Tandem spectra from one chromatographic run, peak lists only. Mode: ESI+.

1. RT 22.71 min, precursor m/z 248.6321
110.9827 71
118.9447 64
119.0922 90
134.1048 75
145.0332 68
161.1046 72
170.1033 61
180.0689 91
181.0655 71
184.9444 68
184.9769 72
187.0814 62
189.0612 72
194.0727 84
195.1046 77
197.1178 71
200.9244 70
206.0870 81
207.1187 67
208.1158 78
209.9615 71
220.0224 77
222.8512 100
226.0865 78
226.1074 90
227.1042 78
228.0638 64
228.2359 68
233.0853 71
234.9469 62
237.0760 80
237.1557 75
247.0905 61

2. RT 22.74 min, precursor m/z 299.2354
134.9449 81
139.0473 53
141.0026 54
145.1026 52
147.1110 74
150.0983 51
153.0605 54
159.1168 77
170.9757 55
177.0928 49
178.0918 62
179.0484 49
197.1150 49
211.1430 64
212.1156 55
213.0489 63
222.1126 52
224.0669 50
224.1264 53
226.1283 80
231.1192 57
235.1348 96
240.0941 100
244.1048 53
249.0902 60
257.2126 54
258.1042 74
262.1462 58
267.1058 95
268.1479 55
269.1179 58
271.2227 55
277.1725 50
278.1466 52
290.0337 51
292.1337 64

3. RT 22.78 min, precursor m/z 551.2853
131.1071 23
135.1195 22
159.1181 33
175.0897 23
199.1802 20
211.1469 20
212.1014 20
252.1917 26
268.1721 20
301.1673 20
322.2278 26
337.2000 20
357.1642 23
447.2845 23
451.2534 31
459.3163 24
461.7440 29
469.2639 33
470.2612 22
473.1968 23
482.0182 22
483.2895 21
487.2697 38
488.2713 24
505.2838 49
506.1133 22
506.2729 39
507.7250 22
520.4250 21
522.2774 21
522.6501 20
523.2889 100
524.3022 44
546.7884 24
548.3737 20
549.3674 40

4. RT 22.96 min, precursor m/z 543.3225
115.9664 52
143.0856 52
145.0978 49
150.1299 54
159.1168 52
187.1738 50
244.0830 61
253.1340 55
253.1973 53
291.0572 51
324.1730 56
334.1368 53
357.7401 50
371.6684 63
373.8411 50
384.2313 52
389.0325 50
405.1507 56
407.8408 60
428.2814 55
430.2342 55
448.1327 50
450.3141 55
454.1578 53
457.6563 50
468.1762 57
494.1170 56
498.4968 53
514.6628 54
516.6677 51
524.6258 55
526.7914 69
528.2574 55
531.8236 51
541.3107 54
543.3304 100

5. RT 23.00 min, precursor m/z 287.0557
123.0478 8
127.0457 8
153.0214 14
158.0651 7
171.1075 12
173.0229 8
177.0320 8
182.1186 8
185.0607 8
187.0678 8
194.0782 8
199.1083 8
211.0665 7
215.0456 8
217.1180 8
226.1493 8
234.1307 8
235.1328 8
238.1365 9
244.1204 9
249.0940 8
251.0032 10
254.1602 7
255.1439 7
256.0467 7
256.1096 17
262.1310 10
267.1365 8
271.1583 8
275.1271 9
278.1532 7
281.1592 8
285.0724 9
287.0557 100

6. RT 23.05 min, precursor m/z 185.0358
106.9622 54
115.9674 52
116.9729 40
119.9639 49
122.0441 37
124.9765 56
125.9851 32
127.0949 50
133.9815 100
142.9810 91
144.9278 39
146.0551 54
150.9961 73
154.9581 59
156.1858 49
161.0868 55
163.1096 36
163.8596 53
164.0557 57
164.1092 42
165.0147 41
166.0355 44
166.9540 37
167.1005 44
170.9523 23
172.9601 41
173.0385 39
174.9820 36
175.0347 86

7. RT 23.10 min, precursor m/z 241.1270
55.0357 44
129.0458 61
145.0329 51
145.0617 39
152.9520 42
156.0836 44
157.0017 50
158.1099 61
159.1241 44
161.0866 42
167.0694 49
173.0435 52
174.9319 50
175.0266 44
175.1503 42
176.0752 68
178.0490 40
179.0933 47
181.0732 59
186.1277 39
198.1126 50
201.1186 48
202.0361 50
203.0776 57
203.9058 50
205.0293 56
210.0995 44
214.1190 44
218.0415 45
220.0073 49
221.1886 44
223.1151 51
230.1314 50
231.0765 58
239.0483 43
241.1298 100

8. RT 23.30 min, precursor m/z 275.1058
131.0762 26
143.1032 31
148.0611 26
157.9849 27
173.1272 31
187.1110 34
188.1106 27
190.0820 33
191.1830 30
196.1041 28
199.1439 45
204.9379 26
205.1157 32
210.1312 26
214.1119 45
216.9396 43
232.1188 43
234.9536 78
235.7396 30
240.1246 29
241.1212 68
243.1269 57
244.1387 35
248.0830 26
250.1290 100
253.0579 30
253.1275 68
253.2065 29
254.1915 35
257.9813 27
259.1409 76
261.1432 36
263.1296 31
266.1216 28
268.1040 35
272.7209 41

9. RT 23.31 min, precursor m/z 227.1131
96.0808 45
101.9508 43
105.0723 39
107.0834 43
113.9728 48
121.0508 50
121.9582 39
122.9705 41
138.9721 57
152.0043 42
155.0866 47
156.9693 46
156.9992 42
166.9589 86
167.9109 54
169.1021 42
174.9793 49
183.0211 43
184.9656 100
185.0793 39
185.2119 38
186.1250 43
191.1335 50
195.0348 61
195.0570 49
198.0902 39
203.0634 39
203.9825 39
207.0686 63
207.1371 38
208.0610 39
209.0862 41
209.9554 39
213.0786 38
216.1080 44
219.1087 49

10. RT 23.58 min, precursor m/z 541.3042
117.0521 55
124.0397 58
127.0183 54
135.1193 55
162.1074 51
197.1243 61
219.1523 51
230.1339 56
231.0730 57
304.1314 83
322.1095 85
326.1368 54
327.0747 61
327.1323 59
333.1223 52
353.0736 53
357.2050 53
375.2444 57
382.1359 62
409.2542 52
428.8810 51
441.2444 52
468.2823 55
481.6989 58
485.2754 54
491.2553 100
498.2656 55
498.3233 65
503.2725 57
503.3060 61
507.7287 60
530.2073 60
533.5796 53
539.2130 60
539.2816 61
539.3873 53

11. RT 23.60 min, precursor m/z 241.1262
84.0113 43
121.1032 47
123.0189 41
128.0424 41
136.0758 38
137.0029 38
151.0431 53
152.9789 46
165.1369 54
169.0334 39
172.0743 37
174.9108 37
176.0856 38
179.0186 42
184.1147 50
191.1333 66
193.0735 41
196.0495 44
198.2244 55
200.0922 67
203.0717 39
203.9142 40
207.1125 45
211.0804 48
212.0666 38
213.0697 44
213.1078 100
214.9605 54
222.1248 47
223.1238 39
223.8907 40
224.1616 40
224.9989 38
229.0947 48
237.1152 39
239.1909 47

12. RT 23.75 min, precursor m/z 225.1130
61.9852 24
107.0895 27
121.0355 25
121.0705 31
129.1248 28
138.9666 28
139.9630 26
145.9852 29
151.0545 32
153.9644 29
161.0941 26
166.9551 27
168.0345 32
174.0520 23
177.0184 22
179.0880 37
181.0572 23
184.0258 34
184.0905 28
184.9706 100
189.0278 24
189.1100 32
189.1674 27
193.0985 27
196.0859 28
200.1047 27
202.1096 23
207.9749 24
209.0459 24
211.0863 34
212.0957 23
215.1181 27
216.1064 31
216.1372 32
219.0557 28
223.1020 42

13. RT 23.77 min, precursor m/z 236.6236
86.8647 51
105.0399 60
105.0705 57
107.0610 60
133.0454 60
143.0026 50
151.0280 51
152.9278 52
160.9306 60
161.0996 50
167.0878 57
168.0636 51
173.0936 48
175.0757 58
178.0468 61
178.1158 48
182.0946 54
184.0775 54
184.9716 60
185.0825 52
186.0793 55
187.0929 58
190.0002 53
190.0578 47
202.1073 59
206.1185 56
207.1103 68
214.1077 51
216.9382 55
217.0098 52
219.1386 56
223.1304 61
226.0986 52
229.1255 50
234.1191 59
234.9552 100

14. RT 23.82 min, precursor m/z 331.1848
98.9772 42
119.0898 42
125.0675 41
171.0638 44
173.1324 38
231.1410 39
239.1405 42
241.1911 42
242.0614 38
247.1335 40
249.1245 38
262.1241 41
262.1531 53
265.1072 40
266.1601 36
267.1476 36
268.0388 40
278.0897 43
287.1263 39
287.2016 59
289.0824 42
291.0975 40
292.1569 37
309.1495 42
310.6677 64
311.1501 38
312.0582 45
312.1668 39
319.1584 36
319.6607 100
321.1426 62
321.1730 36
322.1708 37
322.7921 41
327.0538 36
329.1781 36

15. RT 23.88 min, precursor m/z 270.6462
105.0683 45
150.0835 51
159.1443 44
162.1383 44
163.1046 56
163.2035 44
165.1321 46
169.0840 83
170.0434 50
171.0718 50
173.0175 53
184.0151 45
192.1135 48
195.1023 45
199.0658 43
200.1414 43
207.1048 54
208.0668 62
209.1007 52
214.1194 49
219.1206 46
220.1370 46
223.1122 76
224.1192 79
228.1479 45
232.2009 47
233.0850 86
233.1261 100
239.7962 52
241.1281 49
247.0837 49
249.9676 56
251.0975 48
262.1562 47

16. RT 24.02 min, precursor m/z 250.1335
100.0522 28
134.0514 32
134.1113 28
143.0211 28
143.0948 34
147.0802 30
152.0262 28
155.9966 30
159.0638 30
169.0645 29
174.9292 37
176.0803 34
189.0470 34
190.9409 33
198.9109 29
198.9347 29
206.0864 38
208.0837 32
212.0753 43
213.0813 30
214.9110 30
216.1189 36
216.9367 51
218.0414 40
220.9460 28
223.1178 42
230.1070 30
230.1342 46
234.9494 100
235.1261 50
239.1342 35
240.9982 30
241.0784 28

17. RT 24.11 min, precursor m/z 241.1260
63.0211 69
118.0373 55
140.0003 52
144.0452 63
161.0029 45
165.0370 46
177.0550 45
179.0875 46
180.1028 53
181.0647 59
188.0201 52
193.0953 47
194.0968 68
195.0467 47
195.0982 53
197.1449 46
198.2236 55
199.2247 63
208.0432 48
211.1002 48
215.0097 46
220.1011 55
222.1206 55
223.1128 100
224.0362 44
224.1136 51
228.1442 45
232.1138 52
232.1441 52
235.1165 57
239.1184 44

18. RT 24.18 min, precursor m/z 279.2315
111.0454 34
118.0311 33
130.0383 37
130.0756 34
141.0142 32
145.1040 58
150.0591 43
159.1216 40
161.0790 39
170.0952 34
172.0771 44
183.1206 32
185.1037 39
189.0851 37
191.0235 35
193.0267 34
198.9684 38
200.1469 38
208.1145 34
213.2354 34
215.1444 38
217.1164 35
217.1555 43
218.0592 43
220.0958 38
220.2109 39
226.1221 100
229.0798 38
234.1577 34
239.2083 37
240.0948 34
249.1382 41
259.1309 45
259.1579 41
261.0757 34
268.1300 33

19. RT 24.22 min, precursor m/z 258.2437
95.0847 39
105.0724 66
110.0378 40
126.0413 49
127.0457 35
138.0455 37
141.0545 50
145.1002 35
145.9878 48
149.0525 38
150.0544 42
168.0554 52
186.0655 35
187.0487 37
197.1038 44
200.0937 38
204.1077 39
204.1702 48
213.1021 41
215.1826 36
216.9301 41
217.1150 61
219.1090 42
219.9280 35
224.0966 35
226.7566 38
229.1403 36
230.9287 37
234.1276 38
234.9538 39
244.1358 38
248.0944 38
255.1470 47
256.0657 36
256.1739 38
258.2406 100

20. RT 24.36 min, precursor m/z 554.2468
119.0827 40
127.1039 26
145.1001 28
176.9895 24
201.1696 24
232.1146 28
255.2104 24
257.0912 24
265.1496 27
266.1608 24
271.2095 26
288.1065 26
304.1209 45
307.1289 26
311.1950 24
413.3243 29
421.2939 28
449.2934 29
457.1331 25
486.4472 24
500.7380 36
511.3098 41
512.2162 36
512.2477 31
514.6086 28
518.2446 30
524.9492 30
526.3077 27
536.2426 60
536.3812 26
543.2380 24
543.3122 31
551.1594 24
551.2154 26
552.5607 25
554.2479 100

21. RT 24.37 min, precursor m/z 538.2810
118.9945 33
148.0034 100
153.0235 38
245.1901 46
275.0840 37
291.0537 33
310.0841 33
315.0655 35
335.1313 35
344.6831 37
345.1336 36
367.2117 34
373.2684 42
395.1669 35
395.6967 34
399.2011 32
416.2451 39
434.7456 32
437.6526 33
441.2708 36
450.2000 55
458.3839 33
463.6609 36
470.2781 33
471.2618 33
477.2679 39
497.3203 51
498.2627 37
498.3231 36
517.2147 33
520.2509 44
527.6762 33
535.3420 36
536.3077 76
536.3637 70
538.2762 72

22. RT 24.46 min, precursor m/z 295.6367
131.0869 35
145.0954 31
163.9677 100
166.0841 30
170.0928 39
181.9796 35
182.1105 33
184.0827 30
190.0137 31
196.1112 39
199.9868 33
202.0618 33
209.0605 34
211.1521 31
222.1096 34
227.8418 33
231.0919 33
235.1419 31
246.1002 33
254.0840 30
254.1696 32
256.1580 30
257.2029 35
261.0612 33
274.1022 34
277.2088 38
278.1280 30
278.2482 45
278.7006 42
280.7059 38
282.1570 31
288.1538 33
292.1438 31
293.0768 34
293.1166 32
293.2094 32

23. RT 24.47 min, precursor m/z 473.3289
71.0003 70
121.1057 68
155.0893 64
161.1319 76
187.1528 80
196.9782 81
218.1123 76
221.0647 64
221.1298 71
234.0333 68
243.2078 73
250.0401 64
303.1588 64
308.0078 65
327.2215 67
361.1179 76
373.0611 69
377.2784 87
402.1506 100
404.4547 69
404.8187 87
405.8395 74
407.0662 65
423.2554 65
427.0807 67
431.2805 85
435.0153 65
437.7527 69
439.3579 73
441.1248 83
446.2304 69
453.3404 94
453.7597 81
453.7893 79
457.2183 86
467.3764 69

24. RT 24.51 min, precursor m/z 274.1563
95.0505 40
143.0997 38
147.0851 42
171.0118 37
173.9261 40
185.0468 39
185.1365 37
191.0729 40
196.0608 44
197.0588 36
198.0761 38
209.0659 47
214.7712 44
214.9179 37
216.9361 37
218.0591 37
224.1275 38
227.0738 37
228.9353 37
231.0510 37
231.9508 39
233.1207 37
234.0412 46
234.9533 100
239.9899 40
240.0854 58
244.1423 50
248.0815 40
248.9409 38
251.1161 42
255.2323 58
257.1674 45
258.7227 37
263.0811 47
269.1305 37
271.2386 39

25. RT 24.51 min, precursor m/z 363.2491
117.0738 50
133.0978 59
154.0729 53
175.1397 55
181.0999 51
183.1178 66
189.1237 53
193.0432 51
203.1427 53
213.1163 54
237.1164 64
239.1467 61
241.1465 56
250.1654 65
257.1324 56
264.2143 54
275.2354 51
276.0839 66
299.1405 79
304.0973 51
322.1172 51
329.1048 100
340.1165 71
340.9972 64
343.0234 53
345.1184 62
346.1942 51
346.6642 57
347.1185 52
349.3401 66
359.1927 52
360.1393 64
361.1667 62
361.3327 51
363.2503 92

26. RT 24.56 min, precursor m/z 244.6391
104.0554 39
112.0764 39
114.0342 39
119.0267 48
138.9812 41
147.0415 55
167.0845 41
171.1312 44
173.1348 47
178.1124 40
180.1697 41
182.0643 38
183.1310 59
184.0390 50
185.0249 50
186.1111 49
186.1328 50
189.0331 48
191.0232 39
192.1544 46
196.0661 49
201.0996 45
203.0744 40
221.0700 52
224.1346 42
225.1121 58
226.1799 100
227.0674 76
227.1873 43
231.0549 92
231.1698 40
233.1300 55
236.0939 45
242.0239 44

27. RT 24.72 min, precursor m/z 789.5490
107.0854 8
145.1028 10
159.1156 8
186.7820 7
213.1577 8
224.1022 6
231.1362 11
233.1511 8
253.1928 14
254.1982 8
271.2036 11
272.2089 9
327.2339 41
328.2376 12
329.2582 6
337.2622 7
345.2427 100
346.2459 16
346.3015 6
355.2600 24
356.2676 11
359.1588 8
363.2516 38
364.2560 16
373.2648 7
374.2845 8
376.2087 7
379.1680 7
379.2410 13
381.2621 16
382.2704 14
409.2750 6
597.2926 6
632.4194 8
734.8197 6
789.5513 20

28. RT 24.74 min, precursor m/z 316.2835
135.1198 29
145.1146 28
149.1351 26
152.0903 27
160.0688 37
165.0709 33
171.1197 32
174.0942 28
189.0212 44
189.0501 29
197.0926 33
205.0833 27
207.0316 36
208.1760 27
215.1155 29
239.1855 28
240.1087 33
242.1304 31
251.1544 29
253.1341 33
254.1094 28
258.1477 31
267.1674 31
271.1070 31
271.1425 41
272.1469 29
273.0874 26
280.1964 25
280.2648 26
281.1394 31
281.2594 31
289.1640 28
298.2691 46
303.1242 25
305.2119 31
316.2856 100

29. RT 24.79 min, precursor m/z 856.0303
198.1215 31
247.1091 31
271.2180 61
321.1340 37
355.2625 67
356.2725 41
373.2768 49
374.2706 30
395.2895 39
413.3226 31
417.0647 31
431.2770 33
445.2503 35
447.2574 70
449.3350 33
459.1087 32
460.1904 32
466.2583 41
495.1791 31
625.4151 32
642.4064 31
650.8984 33
651.3857 61
651.9316 31
653.8877 51
654.8493 36
656.4172 31
660.3920 100
660.8876 90
661.9009 51
662.8520 31
672.9138 40
677.3519 37
853.5399 33
853.5921 34
856.0198 43

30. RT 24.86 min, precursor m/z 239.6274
97.9906 57
107.0896 54
108.0590 54
111.9820 50
126.0390 57
145.0307 54
150.0762 59
156.0441 81
159.0791 58
160.0663 48
165.0734 66
168.0760 59
172.0955 58
173.0934 60
174.0889 60
180.0794 80
185.0605 66
186.0926 86
189.0036 83
189.0829 59
198.9757 52
204.0906 61
208.0783 63
210.1122 56
211.0894 51
217.1090 57
219.1109 72
219.1354 63
220.0930 62
224.1411 67
228.1289 100
229.1192 62
237.0881 59
237.1319 59
237.1585 51

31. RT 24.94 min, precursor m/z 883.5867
187.1574 19
191.1831 26
203.1789 26
253.2046 34
254.2076 19
271.0555 22
327.2294 100
328.2402 31
331.2316 18
345.2401 42
346.2487 38
347.2202 19
357.0520 19
357.2099 18
361.0389 31
361.2122 21
363.2526 45
370.1362 19
401.1103 21
440.3488 18
475.3454 21
485.3174 20
487.2456 36
487.3094 36
489.3002 20
501.1652 27
502.3456 19
503.1901 23
505.3090 21
586.8521 18
587.2809 19
621.7792 19
760.7237 19
798.4576 19
881.4833 32
883.5932 28

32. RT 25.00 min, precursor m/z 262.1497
121.1012 38
132.0928 42
136.1595 50
147.1263 42
153.9867 41
154.0758 46
167.0772 48
167.1106 39
173.0881 43
175.0286 95
179.0376 80
179.0935 49
183.0750 41
193.0904 46
198.9701 41
199.0795 42
201.0370 58
209.0116 47
211.1038 42
214.0319 48
221.0972 47
222.1095 43
223.1161 79
224.1233 39
229.1048 41
229.9054 49
230.0501 43
232.1200 70
233.1093 45
240.1196 40
241.1258 100
244.1420 43
250.1532 56
251.1464 56
253.0739 39
253.1270 50

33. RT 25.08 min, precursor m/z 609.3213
109.1092 43
137.0586 49
139.1430 42
197.0892 47
231.0126 42
235.0314 47
251.1195 47
262.1270 49
272.0805 46
278.2253 47
299.1449 56
301.1539 65
302.1555 84
305.2874 48
331.1576 42
335.6642 57
345.1549 42
347.2045 43
358.1436 49
359.1693 81
370.1736 47
394.3047 43
405.1616 48
429.0913 47
432.3266 48
436.1802 44
447.2672 89
457.3743 45
484.2430 100
489.2084 61
498.3103 46
511.3047 54
529.6279 47
592.3985 56
602.7617 63
607.3167 49

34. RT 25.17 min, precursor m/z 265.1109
107.0836 15
118.0355 16
159.1192 15
161.1335 16
171.0562 16
171.0874 18
172.1103 16
176.0807 15
178.0811 23
186.0356 15
190.0883 16
193.0998 16
195.1048 15
196.1195 15
197.1027 17
199.1076 24
201.1188 15
215.1202 29
217.1197 17
221.1461 16
224.1307 24
226.1266 17
232.9849 17
233.1320 100
235.1261 46
236.1308 15
241.1272 17
241.1447 16
242.1343 92
244.0985 16
246.1514 16
247.0977 16
250.1277 17
251.1390 63
255.1374 15
256.1516 16

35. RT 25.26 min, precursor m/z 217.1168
116.1523 24
141.0137 28
144.0213 29
146.0928 23
150.0439 30
157.0086 28
158.0092 31
158.0343 27
159.0759 25
162.0516 24
165.0170 24
167.0154 32
168.0959 26
172.0087 34
173.0189 100
174.0331 26
174.9955 31
175.0182 29
176.1010 27
181.0134 23
182.0224 97
188.1058 23
189.1149 52
191.0290 23
200.0590 23
202.1184 28
203.1307 28
205.0311 26
208.1434 39
209.1113 32
213.0460 24
214.9308 24
217.1198 37

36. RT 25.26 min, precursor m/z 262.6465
125.9849 40
151.0833 74
152.9490 35
154.0873 65
155.8373 40
167.0662 37
170.1060 41
181.0914 35
182.0908 41
186.1460 38
187.0995 35
190.0923 37
197.0750 40
200.1261 37
201.0474 43
206.1173 39
217.1902 35
219.0733 35
224.1244 78
225.1672 43
228.0900 35
230.1004 39
231.0032 41
233.1193 74
233.2298 42
235.1270 44
236.1389 36
241.0994 49
247.1295 41
251.1335 100
252.1436 36
254.1304 43
256.0996 38

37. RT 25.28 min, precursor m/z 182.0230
113.9662 33
117.0649 57
124.9693 44
125.9895 46
126.0453 31
137.1353 44
138.9529 53
141.9575 13
143.9617 38
148.9451 25
151.0395 37
154.9995 59
155.0441 33
165.9912 25
166.9482 55
173.0103 100
173.1137 11
174.9815 26
179.0449 46
182.0239 53

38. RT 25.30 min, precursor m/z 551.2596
107.0857 59
162.0722 57
173.1322 89
174.0597 64
201.1155 64
201.1599 58
211.1641 67
213.1635 62
219.2114 55
223.1326 57
275.2021 57
303.7019 61
327.0775 55
355.2613 75
387.2140 61
414.2295 63
463.2961 57
470.2771 61
487.1612 62
502.7413 64
505.2634 67
508.3970 57
509.2986 60
509.9944 58
511.2878 100
511.3102 78
523.1273 60
532.2030 57
532.2701 60
534.1314 64
537.2512 71
541.3199 58
542.2502 63
548.3854 87
548.7567 67
549.3593 71

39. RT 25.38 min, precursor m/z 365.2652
131.0524 20
137.9937 21
156.1058 22
157.0987 20
158.8782 21
175.0343 21
177.0658 22
195.1254 24
226.0440 25
243.1234 20
243.2164 21
245.0682 21
259.1224 24
262.0755 26
271.2744 23
274.1443 24
290.1413 23
296.1946 21
297.0542 21
304.7979 25
308.1815 21
313.1512 23
319.1652 28
324.6952 22
334.1869 21
344.0993 21
345.1204 21
347.2157 24
353.1357 23
354.1755 24
354.2164 21
354.6674 22
354.7031 23
356.8184 26
363.2122 33
365.2689 100

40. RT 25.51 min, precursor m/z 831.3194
167.1104 15
238.1144 15
251.1664 16
268.1689 16
273.1938 18
310.2831 15
333.1881 15
356.1820 15
361.0566 15
369.2143 18
371.2497 20
373.1832 20
390.3664 19
418.2639 17
527.2788 16
539.4111 16
547.1417 18
576.7122 18
631.0147 15
652.3355 16
655.6408 18
667.9224 15
672.4163 15
673.5511 16
706.8568 16
710.7425 15
729.2886 19
732.8155 16
749.7279 16
757.3752 16
781.5778 16
782.8625 15
821.1805 15
828.3586 17
829.4744 15
831.3285 100

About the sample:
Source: Mus musculus
Instrument: maXis
Material: cecum
Dataset: Autism MIA mouse model 20140808
